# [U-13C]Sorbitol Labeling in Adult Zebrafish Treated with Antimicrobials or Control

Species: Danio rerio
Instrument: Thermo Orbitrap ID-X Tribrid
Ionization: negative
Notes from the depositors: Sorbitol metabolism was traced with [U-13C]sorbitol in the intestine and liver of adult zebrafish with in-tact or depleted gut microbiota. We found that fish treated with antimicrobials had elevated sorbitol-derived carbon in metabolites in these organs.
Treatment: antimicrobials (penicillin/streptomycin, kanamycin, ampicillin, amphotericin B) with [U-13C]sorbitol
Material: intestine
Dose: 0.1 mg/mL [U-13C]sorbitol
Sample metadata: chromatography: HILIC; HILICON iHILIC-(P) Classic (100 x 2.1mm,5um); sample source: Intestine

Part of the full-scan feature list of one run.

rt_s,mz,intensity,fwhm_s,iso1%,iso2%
80,402.232,1.5e4,6,-,-
80,451.235,1.2e4,8,-,-
80,340.158,8.2e3,6,-,-
80,340.122,4.7e3,3,-,-
80,223.170,4.4e3,9,-,-
81,454.227,1.2e5,6,19,4
81,424.216,1.1e5,6,24,-
81,842.591,2.1e4,4,55,-
81,390.232,2.0e4,6,-,-
81,788.523,1.7e4,5,61,-
81,844.606,1.4e4,3,60,-
81,314.143,1.3e4,4,-,-
81,452.211,1.2e4,4,-,-
81,399.204,1.2e4,8,-,-
81,247.171,1.1e4,3,-,-
81,774.544,8.3e3,3,-,-
81,850.596,7.8e3,6,-,-
81,331.141,4.1e3,3,-,-
81,816.576,1.1e5,6,45,19
81,378.232,7.3e4,4,16,-
81,790.539,6.5e4,5,41,-
81,834.529,5.3e4,5,57,21
81,838.560,5.1e4,6,55,-
81,422.201,3.6e4,7,32,-
81,290.143,2.8e4,7,-,-
81,468.242,2.7e4,7,37,-
81,892.605,1.7e4,5,52,-
81,888.575,1.5e4,6,45,-
81,786.507,1.5e4,5,65,-
81,862.557,1.2e4,4,49,-
81,468.206,1.1e4,4,-,-
81,776.523,1.1e4,6,-,-
81,225.186,1.1e4,8,-,-
81,209.154,9.1e3,5,-,-
81,432.206,8.6e3,6,-,-
81,388.216,8.5e3,6,-,-
82,555.272,2.2e4,5,29,-
82,746.513,2.1e4,5,73,-
82,736.493,2.0e4,5,41,-
82,193.159,1.7e4,3,-,-
